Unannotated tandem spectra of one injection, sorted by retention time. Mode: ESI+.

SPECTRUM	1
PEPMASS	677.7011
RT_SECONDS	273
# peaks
135.1169|3%
184.0738|9%
250.1395|3%
304.3082|13%
321.3202|6%
322.3112|4%
322.3245|13%
323.3207|3%
323.3296|6%
338.3413|67%
339.3468|100%
339.3736|6%
340.2773|3%
340.3470|53%

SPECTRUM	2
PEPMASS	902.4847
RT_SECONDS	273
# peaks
207.9979|5%
477.2242|1%
487.2050|1%
603.5275|1%
695.5007|3%
717.4837|16%
767.2715|1%
767.3068|1%
807.3307|1%
815.4589|4%
885.3862|34%
902.4896|100%

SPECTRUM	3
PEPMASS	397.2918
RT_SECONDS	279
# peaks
59.0634|35%
173.0444|90%
274.9435|100%
276.9480|17%
285.1613|25%

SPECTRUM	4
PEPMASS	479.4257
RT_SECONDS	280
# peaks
88.1136|100%
89.1169|24%

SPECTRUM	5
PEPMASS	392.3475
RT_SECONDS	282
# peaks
57.0721|2%
71.0887|4%
113.1338|3%
121.0300|3%
149.0237|100%
150.0270|52%
167.0345|12%
168.0382|6%
262.1536|2%
279.1559|4%
280.1623|7%

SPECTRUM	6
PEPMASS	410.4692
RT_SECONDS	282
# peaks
88.1142|2%
149.0216|5%
150.0264|10%
151.0251|4%
151.0835|2%
189.0920|3%
228.2777|3%
280.1618|2%
322.3037|2%
336.3182|6%
393.1833|2%
393.2959|20%
393.3878|4%
410.4729|100%

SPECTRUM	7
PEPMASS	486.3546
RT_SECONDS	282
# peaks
88.1139|22%
260.0069|5%
426.3239|7%
426.3385|3%
486.3490|100%

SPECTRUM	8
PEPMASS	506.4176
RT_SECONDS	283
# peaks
82.0712|4%
88.1138|100%
116.1067|3%
123.1191|16%
124.1210|7%
138.0908|4%
366.3372|14%
367.3380|21%
367.3571|5%
432.3841|31%
432.4056|7%
433.3854|80%
504.8549|9%
506.4202|90%

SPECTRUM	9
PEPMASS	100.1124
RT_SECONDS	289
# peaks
53.0427|5%
54.8909|3%
55.0579|100%
83.0877|74%
100.1139|88%

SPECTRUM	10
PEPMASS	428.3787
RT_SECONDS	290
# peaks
85.0295|4%
88.1140|58%
100.1136|21%
102.1286|54%
121.0630|3%
149.0904|4%
165.0857|4%
271.1469|25%
299.1443|13%
313.2885|11%
327.0835|8%
393.2345|10%
411.2515|4%
428.3748|100%

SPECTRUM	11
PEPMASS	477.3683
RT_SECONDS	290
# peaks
59.0639|28%
59.0844|2%
88.1098|2%
123.0401|2%
179.0840|1%
373.1212|2%
394.2271|3%
436.3672|1%
459.2363|5%
460.4470|3%
477.3661|100%

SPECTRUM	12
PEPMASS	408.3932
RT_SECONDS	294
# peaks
71.0874|3%
113.1329|2%
149.0233|100%
167.0334|13%
261.1463|4%
279.1583|7%
391.2864|38%
391.3728|4%
408.3961|20%

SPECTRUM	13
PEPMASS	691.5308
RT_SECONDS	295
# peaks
124.9959|2%
125.0033|1%
184.0716|28%
254.2514|3%
413.2482|2%
413.2625|5%
548.4618|1%
548.4833|2%
576.4998|15%
576.5273|5%
593.4958|2%
631.2635|3%
674.5037|4%
691.5353|100%

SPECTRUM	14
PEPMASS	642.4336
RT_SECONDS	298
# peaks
105.0699|10%
385.2942|8%
505.3443|4%
505.3572|2%
519.3279|9%
582.3621|5%
583.3776|5%
625.4061|100%
625.5042|2%
642.4390|76%

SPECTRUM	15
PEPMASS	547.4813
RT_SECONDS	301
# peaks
157.0860|2%
317.1022|1%
413.2682|7%
456.4006|5%
469.3498|1%
474.3918|2%
487.3614|1%
488.2904|3%
547.4827|100%

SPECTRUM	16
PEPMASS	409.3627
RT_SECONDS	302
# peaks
57.0729|3%
88.1112|3%
149.0235|100%
150.0267|56%
167.0326|10%
168.0349|14%
262.1525|9%
279.1680|5%
280.1628|13%
335.3139|11%
350.3389|4%
391.2898|12%
391.3651|3%
392.2882|72%

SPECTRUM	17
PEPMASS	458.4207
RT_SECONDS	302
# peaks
88.1124|9%
125.0933|2%
129.0541|3%
156.1403|3%
174.1467|4%
174.1524|19%
325.3095|14%
398.2828|6%
398.3025|9%
423.3776|1%
441.3902|22%
458.4154|100%

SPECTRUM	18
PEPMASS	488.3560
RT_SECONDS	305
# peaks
88.1163|4%
102.1284|8%
121.0643|7%
233.1916|18%
277.2177|10%
327.2516|57%
405.2090|16%
471.3170|52%
471.3512|13%
488.3561|100%

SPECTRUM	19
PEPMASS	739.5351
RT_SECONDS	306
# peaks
287.2292|1%
349.1955|1%
413.2657|2%
550.4787|2%
556.4727|16%
556.5042|1%
624.5006|2%
640.5076|1%
680.4574|25%
680.5018|2%
697.5207|1%
739.5292|100%

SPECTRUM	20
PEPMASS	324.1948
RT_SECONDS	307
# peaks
139.0125|16%
223.0970|35%
223.1181|52%
223.1434|14%
282.1792|47%
324.1903|100%

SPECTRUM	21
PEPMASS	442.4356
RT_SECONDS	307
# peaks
59.0631|44%
81.0716|1%
88.1135|14%
102.1293|5%
149.0204|2%
165.0829|2%
165.0936|3%
205.1290|5%
243.1655|1%
425.3119|11%
442.4342|100%

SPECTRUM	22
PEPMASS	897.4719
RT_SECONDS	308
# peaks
505.4773|7%
506.4679|29%
699.5228|4%
735.4221|2%
897.4723|100%

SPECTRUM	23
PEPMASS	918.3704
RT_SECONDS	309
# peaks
630.4313|3%
650.5199|6%
783.2706|4%
858.4606|5%
858.4926|3%
901.3398|100%
918.3647|18%

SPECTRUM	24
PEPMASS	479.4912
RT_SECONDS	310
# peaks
88.0745|3%
88.1135|100%
89.1172|21%
340.3606|2%
462.4878|3%
479.4914|39%

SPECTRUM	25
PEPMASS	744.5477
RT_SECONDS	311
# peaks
184.0740|40%
339.2919|46%
353.3547|29%
388.2768|18%
517.4805|77%
561.4441|37%
564.5334|59%
603.5254|57%
603.5555|23%
685.3959|32%
685.4541|49%
726.5194|100%
726.5903|42%
727.5464|33%

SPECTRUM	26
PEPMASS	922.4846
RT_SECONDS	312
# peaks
503.1859|2%
507.1761|3%
507.2208|58%
531.4769|3%
531.4918|1%
531.5110|3%
532.4932|12%
650.5093|6%
835.4121|5%
835.4578|29%
862.3587|6%
922.4907|100%

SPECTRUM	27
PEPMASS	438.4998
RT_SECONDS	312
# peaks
88.1132|11%
100.1122|4%
133.0835|4%
149.0233|8%
150.0242|4%
173.0515|6%
239.1418|13%
250.1690|5%
270.3139|8%
355.1710|6%
393.2891|18%
397.2926|21%
421.3419|15%
438.5037|100%

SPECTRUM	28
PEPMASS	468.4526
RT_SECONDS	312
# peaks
59.0677|29%
88.1164|28%
133.0851|25%
177.1167|46%
283.1735|100%
283.1888|33%
451.3520|8%
451.3650|16%
468.4481|81%

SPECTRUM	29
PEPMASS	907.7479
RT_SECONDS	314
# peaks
283.0120|3%
517.4702|100%
647.5018|5%
722.5272|3%
820.4922|2%
907.7529|10%

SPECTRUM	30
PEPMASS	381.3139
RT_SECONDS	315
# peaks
88.1137|3%
173.1297|6%
214.9914|2%
218.9404|12%
260.9553|12%
381.3123|100%

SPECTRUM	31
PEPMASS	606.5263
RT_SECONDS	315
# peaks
184.0743|100%

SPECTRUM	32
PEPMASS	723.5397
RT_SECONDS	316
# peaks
540.4724|22%
664.4620|31%
723.5363|100%

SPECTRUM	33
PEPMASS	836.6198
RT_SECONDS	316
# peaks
649.5129|5%
650.5210|8%
651.5272|100%
778.5362|3%
836.6132|24%

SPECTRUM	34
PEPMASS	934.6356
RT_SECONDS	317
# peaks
415.1759|13%
471.2410|7%
527.2920|7%
581.2455|9%
619.2946|12%
630.4472|10%
637.3054|10%
675.3501|9%
693.3447|6%
731.4102|9%
749.4080|12%
749.4379|13%
874.4609|6%
934.6339|100%

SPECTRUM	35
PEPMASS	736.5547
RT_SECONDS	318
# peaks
184.0726|19%
595.4691|5%
678.5046|100%
736.5464|46%

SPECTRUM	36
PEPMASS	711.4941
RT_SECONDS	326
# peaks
59.0628|11%
264.2673|51%
265.2739|50%
321.2157|5%
520.4819|10%
528.4720|59%
528.5062|7%
531.5275|12%
532.5374|7%
533.5653|7%
613.4748|7%
651.4578|7%
652.4692|100%
652.5029|6%

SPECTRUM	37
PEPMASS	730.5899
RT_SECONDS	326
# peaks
184.0720|100%
185.0789|7%
264.2664|18%
265.2715|13%
266.2727|8%
339.2865|11%
392.2918|14%
492.4759|13%
548.5361|11%
549.5448|16%
550.5438|26%
654.5305|47%
671.4670|9%
712.5995|95%

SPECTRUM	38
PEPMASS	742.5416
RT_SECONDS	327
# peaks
184.0730|5%
341.3146|4%
352.3575|12%
421.2679|3%
545.4556|3%
599.5021|37%
601.5168|9%
627.5117|5%
627.5368|17%
683.4081|15%
683.4647|4%
725.4946|4%
725.5215|3%
742.5328|100%

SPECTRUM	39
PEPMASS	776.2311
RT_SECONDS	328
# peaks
184.0716|18%
281.0504|30%
341.0167|20%
355.0710|28%
371.1020|39%
429.0853|28%
445.1223|30%
503.1230|11%
590.5115|17%
591.5179|60%
593.4551|17%
741.1754|14%
741.2015|13%
776.2254|100%

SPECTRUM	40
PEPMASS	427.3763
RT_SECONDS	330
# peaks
57.0725|5%
88.1153|18%
121.0951|29%
139.1125|6%
185.1151|77%
203.1350|14%
297.2390|33%
315.2491|9%
369.2344|14%
427.3827|100%

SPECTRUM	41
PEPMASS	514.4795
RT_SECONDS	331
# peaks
85.0376|2%
88.1118|20%
212.2360|6%
514.4761|100%

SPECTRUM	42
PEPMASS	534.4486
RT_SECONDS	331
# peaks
59.0629|5%
88.1135|54%
123.1161|14%
397.0442|5%
460.4178|7%
461.4019|7%
461.4279|30%
512.2211|11%
534.4482|100%

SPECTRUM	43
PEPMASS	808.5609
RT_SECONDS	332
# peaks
184.0719|6%
207.9983|8%
264.2687|3%
439.1970|3%
530.5371|3%
548.5394|4%
601.5280|6%
623.4979|17%
623.5233|7%
710.5759|4%
710.5978|10%
721.4960|5%
728.6000|5%
808.5682|100%

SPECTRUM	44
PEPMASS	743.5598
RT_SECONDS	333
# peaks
184.0720|5%
314.2722|2%
352.3582|2%
546.4478|2%
560.4953|12%
564.4703|4%
600.5028|18%
628.5236|5%
645.4788|5%
680.5361|8%
684.4128|4%
684.4880|18%
726.4979|3%
743.5555|100%

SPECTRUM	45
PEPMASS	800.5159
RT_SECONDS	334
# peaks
264.2634|2%
391.2814|3%
392.2912|6%
393.2897|3%
615.5295|9%
617.4485|6%
617.4766|3%
617.5153|3%
620.5940|4%
713.4222|3%
741.4445|13%
742.5339|3%
782.6393|6%
800.5140|100%

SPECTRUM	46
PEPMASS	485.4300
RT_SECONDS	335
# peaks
59.0622|25%
88.1142|5%
485.4356|100%

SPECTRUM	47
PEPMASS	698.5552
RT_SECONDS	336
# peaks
262.2516|40%
264.2709|11%
280.2611|8%
282.2804|5%
469.2709|7%
470.2838|5%
518.4904|44%
536.5005|10%
550.4886|7%
572.4689|11%
639.4326|6%
680.5441|100%
681.4150|11%
696.2373|4%

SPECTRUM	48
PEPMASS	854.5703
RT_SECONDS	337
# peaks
124.9982|1%
184.0724|13%
447.3445|1%
577.5172|26%
774.5914|1%
837.5530|3%
851.8302|1%
854.5654|100%

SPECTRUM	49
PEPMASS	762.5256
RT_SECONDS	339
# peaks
577.5162|100%
621.4854|23%
762.5207|51%

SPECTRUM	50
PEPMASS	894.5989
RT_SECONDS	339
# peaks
184.0733|10%
264.2579|1%
582.5612|2%
600.5731|3%
617.5321|1%
695.4745|2%
695.4958|5%
762.6157|11%
780.6129|4%
780.6515|3%
807.5690|3%
836.5176|9%
860.5892|13%
894.5891|100%

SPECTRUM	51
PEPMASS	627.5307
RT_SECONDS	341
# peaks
123.1195|1%
149.0739|1%
203.1793|1%
267.2687|1%
269.2283|1%
341.3058|14%
378.3750|1%
395.3216|1%
420.3843|2%
497.4128|12%
609.4611|7%
627.5345|100%

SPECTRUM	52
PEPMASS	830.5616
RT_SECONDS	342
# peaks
184.0730|19%
812.6525|1%
830.5665|100%

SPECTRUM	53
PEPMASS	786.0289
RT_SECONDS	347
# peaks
184.0722|23%
601.5156|100%
603.5322|4%
768.5825|2%

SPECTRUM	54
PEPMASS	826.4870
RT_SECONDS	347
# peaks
184.0731|15%
457.1989|64%
544.2287|8%
598.4955|4%
603.5334|16%
628.5940|8%
641.5512|6%
643.4684|5%
646.6200|10%
664.6272|4%
739.4556|100%
766.4923|6%
767.4651|10%
808.6658|27%

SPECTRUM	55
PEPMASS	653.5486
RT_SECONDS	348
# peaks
149.0718|1%
339.2927|2%
446.4009|5%
523.4304|32%
600.5002|2%
618.5117|11%
635.4549|5%
635.4813|9%
635.5140|1%
653.5469|100%

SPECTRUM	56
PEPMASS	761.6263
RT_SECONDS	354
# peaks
184.0734|52%
185.0758|5%
620.5281|4%
703.5736|100%

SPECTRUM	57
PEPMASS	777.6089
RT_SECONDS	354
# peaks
184.0729|10%
591.5318|10%
592.5367|100%
636.5110|3%
719.5327|5%

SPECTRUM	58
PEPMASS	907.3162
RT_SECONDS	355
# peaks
604.5333|3%
629.5474|14%
630.5502|59%
806.5631|2%
889.5902|1%
890.5798|11%
907.3238|100%

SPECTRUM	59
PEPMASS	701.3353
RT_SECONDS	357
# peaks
184.0734|13%
264.2676|22%
265.2723|15%
502.4974|3%
503.4985|9%
520.5069|8%
521.5098|37%
539.5184|6%
603.5323|5%
682.5574|7%
683.5612|100%

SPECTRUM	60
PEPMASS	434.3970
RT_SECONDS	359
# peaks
136.9313|5%
192.9480|2%
195.9677|3%
223.9608|12%
241.9740|1%
265.2569|2%
267.1695|1%
295.1917|1%
296.2038|1%
319.1826|1%
336.2919|1%
413.7460|13%
414.2568|2%
434.3957|100%

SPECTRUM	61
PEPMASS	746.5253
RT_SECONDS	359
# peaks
184.0715|7%
310.2731|7%
311.2570|4%
339.2880|40%
359.2563|2%
361.2723|3%
362.2447|7%
385.2723|18%
386.2433|2%
408.2518|3%
561.5203|3%
605.4898|8%
728.5137|2%
746.5245|100%

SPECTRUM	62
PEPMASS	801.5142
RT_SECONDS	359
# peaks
184.0740|9%
445.1978|6%
459.2160|6%
591.5367|23%
592.5339|10%
603.5336|27%
604.5341|12%
616.5397|7%
686.6145|5%
714.4211|5%
739.4676|9%
741.4694|5%
783.6494|8%
801.5236|100%

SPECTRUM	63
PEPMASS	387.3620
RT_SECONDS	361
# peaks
81.0712|3%
119.0866|3%
123.1187|2%
133.1007|2%
135.1156|2%
147.1180|5%
148.1163|2%
162.1333|3%
175.1473|3%
189.1594|2%
288.2800|2%
369.1909|3%
369.3473|19%
370.3539|100%

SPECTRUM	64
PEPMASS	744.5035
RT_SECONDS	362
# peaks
184.0729|100%
262.2516|3%
263.2505|4%
285.2424|20%
311.2586|12%
337.2730|19%
546.5146|7%
547.4702|44%
563.5236|3%
564.5236|9%
565.4797|15%
603.5255|11%
685.4153|3%
726.5766|35%

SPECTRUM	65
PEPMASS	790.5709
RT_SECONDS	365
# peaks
184.0737|19%
369.3519|3%
404.3867|1%
603.5341|1%
604.5372|2%
605.5397|13%
649.5165|38%
707.5345|1%
732.5487|28%
790.5640|100%

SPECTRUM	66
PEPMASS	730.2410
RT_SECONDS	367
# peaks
124.9998|3%
184.0730|100%
185.0763|10%
589.5135|2%
671.4483|3%
706.5386|3%
712.5801|4%
728.2567|2%
728.5175|3%

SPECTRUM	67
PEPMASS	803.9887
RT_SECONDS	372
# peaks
184.0730|100%
413.2806|8%
587.5228|11%
603.5168|9%
604.5337|17%
618.5512|79%
619.5497|8%
621.4813|24%
621.5096|8%
782.5555|8%
782.5892|10%
783.5641|18%
783.5916|10%
784.5612|14%

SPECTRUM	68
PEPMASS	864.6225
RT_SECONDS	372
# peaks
184.0734|11%
604.5969|2%
679.5626|22%
733.5477|2%
766.6425|4%
806.5659|100%

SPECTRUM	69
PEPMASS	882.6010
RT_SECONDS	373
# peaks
184.0731|12%
605.5468|17%
802.6559|1%
865.5804|3%
882.5970|100%

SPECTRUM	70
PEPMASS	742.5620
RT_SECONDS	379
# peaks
184.0727|8%
287.2362|2%
313.2734|2%
314.2785|3%
341.3036|4%
421.2696|2%
599.5027|4%
600.5026|6%
601.5126|100%
627.5319|35%
725.5080|7%

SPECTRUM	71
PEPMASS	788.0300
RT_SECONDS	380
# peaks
184.0730|8%
603.5326|100%

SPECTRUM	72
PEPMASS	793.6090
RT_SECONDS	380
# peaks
184.0724|11%
605.5460|4%
606.5509|37%
607.5543|26%
608.5571|94%
650.5179|21%
651.5173|21%
652.5273|100%

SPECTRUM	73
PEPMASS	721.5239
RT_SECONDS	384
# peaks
124.9993|2%
184.0727|68%
185.0755|12%
285.2418|32%
286.2452|24%
313.2729|33%
314.2761|30%
523.4696|24%
524.4730|100%
541.4795|6%
542.4836|24%
704.5339|4%
719.2483|2%

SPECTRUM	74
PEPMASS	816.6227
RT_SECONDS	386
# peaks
184.0724|11%
631.5624|100%
675.5305|42%
758.5654|55%

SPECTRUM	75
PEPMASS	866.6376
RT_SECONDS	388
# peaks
184.0727|5%
681.5792|100%
725.5479|9%
808.5801|47%

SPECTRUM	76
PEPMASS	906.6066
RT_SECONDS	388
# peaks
220.0373|1%
264.2688|4%
304.0781|2%
603.5319|60%
616.5994|2%
628.6000|10%
646.6113|10%
664.6274|2%
808.6609|43%
822.5610|13%
826.6741|10%
870.5802|4%
888.5967|12%
906.6030|100%

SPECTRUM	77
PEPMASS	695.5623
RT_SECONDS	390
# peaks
124.9971|1%
184.0716|16%
185.0771|6%
186.0771|6%
187.0830|1%
313.2664|1%
316.2895|1%
496.4954|1%
498.4907|1%
578.5126|1%
580.5342|10%
695.5656|100%

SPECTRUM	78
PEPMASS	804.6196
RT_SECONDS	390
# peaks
184.0731|19%
605.5471|13%
619.5613|14%
746.5656|100%

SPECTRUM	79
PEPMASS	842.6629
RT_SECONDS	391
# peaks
184.0731|13%
657.5790|100%
701.5482|8%
784.5818|92%

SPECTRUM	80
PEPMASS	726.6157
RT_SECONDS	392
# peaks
252.2684|10%
264.2685|65%
282.2780|7%
300.2900|5%
337.2711|3%
339.2886|12%
340.2895|3%
388.2604|5%
534.5200|15%
546.5231|100%
548.5393|20%
564.5325|34%
585.5172|17%
724.2644|3%

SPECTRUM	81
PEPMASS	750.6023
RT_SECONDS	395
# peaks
184.0730|4%
361.2737|35%
363.2883|7%
364.2612|24%
365.2642|21%
366.2667|11%
385.2743|25%
386.2767|48%
387.2831|58%
390.2755|25%
510.2889|4%
608.5083|3%
609.5208|100%
732.5280|7%

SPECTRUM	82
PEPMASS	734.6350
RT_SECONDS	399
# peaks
86.0980|5%
124.9999|12%
166.0619|3%
184.0728|100%
184.8563|5%
184.9619|6%
185.0659|2%
185.1673|4%
478.3288|5%
496.3384|7%
551.5018|3%
732.2250|13%

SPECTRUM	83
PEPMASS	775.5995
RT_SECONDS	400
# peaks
292.3003|4%
293.3037|3%
385.2739|83%
386.2775|100%
390.2766|54%
391.2802|44%
508.2829|5%
509.2821|8%
633.5213|4%
634.5275|53%
757.5369|9%
773.0723|3%

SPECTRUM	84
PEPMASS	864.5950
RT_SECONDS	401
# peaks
561.5228|26%
604.5749|3%
679.5621|8%
679.5785|2%
723.4807|2%
763.5904|6%
766.6587|2%
780.5342|6%
782.5704|2%
810.5672|2%
828.5596|4%
828.5881|3%
846.5842|10%
864.5955|100%

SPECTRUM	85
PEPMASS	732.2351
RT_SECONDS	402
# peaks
125.0018|3%
184.0730|100%
185.0764|10%
264.2679|3%
265.2719|4%
266.2754|2%
550.5433|4%
551.5338|6%
569.5701|2%
590.5290|4%
591.5269|12%
713.6044|11%
714.6005|13%
730.2802|3%

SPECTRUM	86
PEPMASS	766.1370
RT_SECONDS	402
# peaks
184.0734|47%
185.0779|30%
186.0780|19%
187.0831|9%
188.0874|7%
339.2838|7%
577.5193|8%
583.5241|4%
623.5905|6%
625.5077|100%
651.4930|3%
651.5255|15%
760.5756|3%

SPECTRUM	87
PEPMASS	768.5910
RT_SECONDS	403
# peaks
184.0727|28%
627.5301|22%
760.5809|80%
768.5836|100%

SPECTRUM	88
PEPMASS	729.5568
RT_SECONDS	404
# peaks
264.2682|24%
265.2719|17%
282.2790|3%
530.5292|2%
531.5314|13%
533.5476|2%
548.5388|8%
549.5427|40%
567.5518|6%
710.5934|2%
711.5948|100%

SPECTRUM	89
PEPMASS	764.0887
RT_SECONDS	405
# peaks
124.9994|4%
184.0729|100%
185.0755|41%
186.0762|34%
187.0799|5%
760.5911|4%

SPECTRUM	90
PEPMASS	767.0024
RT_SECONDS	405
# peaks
127.0071|4%
184.0718|31%
185.0792|14%
186.0757|8%
188.0815|3%
339.2760|10%
478.3260|11%
577.5005|12%
577.5292|8%
625.5156|100%
626.5145|87%
760.6026|12%
761.5577|3%
761.5792|9%

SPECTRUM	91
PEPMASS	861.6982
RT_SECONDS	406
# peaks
184.0727|14%
760.5818|100%
761.5799|8%
762.5897|3%
861.6970|5%

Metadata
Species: Mus musculus
Study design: Lipidomics of plasma, kidney, sciatic nerve and retina from control (db/m) and diabetic (db/db) mice. The study compares diabetic with control animals within each tissue to look at microvascular complications.
Run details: genotype: db/db; health: diabetic; material: sciatic nerve; enos background: +/+
Study: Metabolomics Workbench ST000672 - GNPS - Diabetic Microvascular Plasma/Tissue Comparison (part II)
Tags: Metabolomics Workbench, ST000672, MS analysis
